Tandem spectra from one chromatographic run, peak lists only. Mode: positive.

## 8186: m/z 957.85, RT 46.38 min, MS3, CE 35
904.1895:21  911.1664:100  913.9586:10  918.4633:11  925.4601:10  928.9067:10  932.5944:35  933.3511:22  934.5339:28  935.1688:11  936.7022:13  939.1255:28  939.9885:10  941.9777:10

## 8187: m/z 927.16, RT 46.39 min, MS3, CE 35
859.5195:8  884.6829:24  885.7753:4  887.9526:4  893.7419:10  895.5612:16  901.2194:4  902.1426:5  904.1447:24  906.7886:16  908.8687:23  909.7158:4  911.2676:100  912.1921:3

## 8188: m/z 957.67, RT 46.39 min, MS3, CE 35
893.0823:14  904.0493:57  906.6414:35  911.2755:100  915.5030:11  925.8969:12  928.0383:17  928.7234:19  932.1522:20  933.1334:15  934.4971:28  939.4023:42  942.6228:13  946.2563:38

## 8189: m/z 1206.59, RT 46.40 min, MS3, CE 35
1108.5684:8  1113.8972:5  1122.2612:5  1123.0626:6  1129.2759:7  1134.9597:5  1144.6167:29  1170.8506:17  1173.8235:5  1176.1309:10  1179.8969:5  1185.3513:100  1191.7784:22  1192.6172:4

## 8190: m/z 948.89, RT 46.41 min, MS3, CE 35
886.1933:12  895.2875:5  898.2416:6  902.4767:28  916.1889:5  917.5959:4  923.6368:7  924.4951:5  925.8990:20  928.5392:26  930.7701:5  932.2951:5  932.9332:100  937.2109:4

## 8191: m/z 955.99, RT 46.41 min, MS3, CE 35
887.4301:6  893.4470:20  902.8443:8  904.6402:6  909.1398:38  909.8107:12  920.1081:9  921.2979:8  932.9089:27  935.4841:35  937.2636:13  939.9631:100  941.3427:11  944.5389:11

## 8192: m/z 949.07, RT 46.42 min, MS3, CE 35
886.2924:7  897.4274:6  898.1516:8  902.3591:35  904.8431:6  909.8667:6  921.0009:7  922.4492:6  926.0695:14  928.1474:11  928.8009:26  930.4498:13  932.4041:6  933.0483:100

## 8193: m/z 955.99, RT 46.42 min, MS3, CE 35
854.2839:7  893.4365:16  905.0408:19  909.4970:44  911.2333:6  929.2110:9  931.3301:30  932.0109:8  932.7991:6  935.1746:15  935.8964:8  940.0889:100  940.8615:7  943.9052:6

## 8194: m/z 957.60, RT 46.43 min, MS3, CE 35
848.9937:14  861.2390:20  879.7348:24  888.1973:33  899.9385:16  906.7856:48  911.3204:100  914.0939:19  925.5813:15  927.9628:26  932.8332:66  934.5950:14  941.4436:15  946.1731:37

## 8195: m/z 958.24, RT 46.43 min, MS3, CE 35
889.0467:11  892.6776:12  906.6334:12  907.2792:11  911.3013:100  916.4005:8  925.6158:27  928.3167:20  932.1568:13  933.0359:13  938.9138:13  940.1960:13  942.1292:19  946.6956:40

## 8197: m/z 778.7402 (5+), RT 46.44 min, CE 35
759.3310:7  760.6583:3  766.4488:5  931.1263:9  945.2012:7  945.8574:3  948.9875:100  955.9802:28  1931.5966:4  1940.0452:5  1944.3243:6  1991.8958:4  1992.9919:3  1998.8751:4

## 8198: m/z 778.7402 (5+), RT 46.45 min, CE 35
759.2963:5  760.6464:7  766.5925:6  905.3483:3  906.2974:3  931.0331:14  944.5197:5  945.3367:6  948.8251:100  955.8055:26  1963.4642:3  1979.3079:4  1987.7860:7  1989.2665:7

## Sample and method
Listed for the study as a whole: food metagenome, blank sample
Acquired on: LTQ-FT (Thermo Fisher Scientific)
Sample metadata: food: Tofu; organism: food metagenome
Title: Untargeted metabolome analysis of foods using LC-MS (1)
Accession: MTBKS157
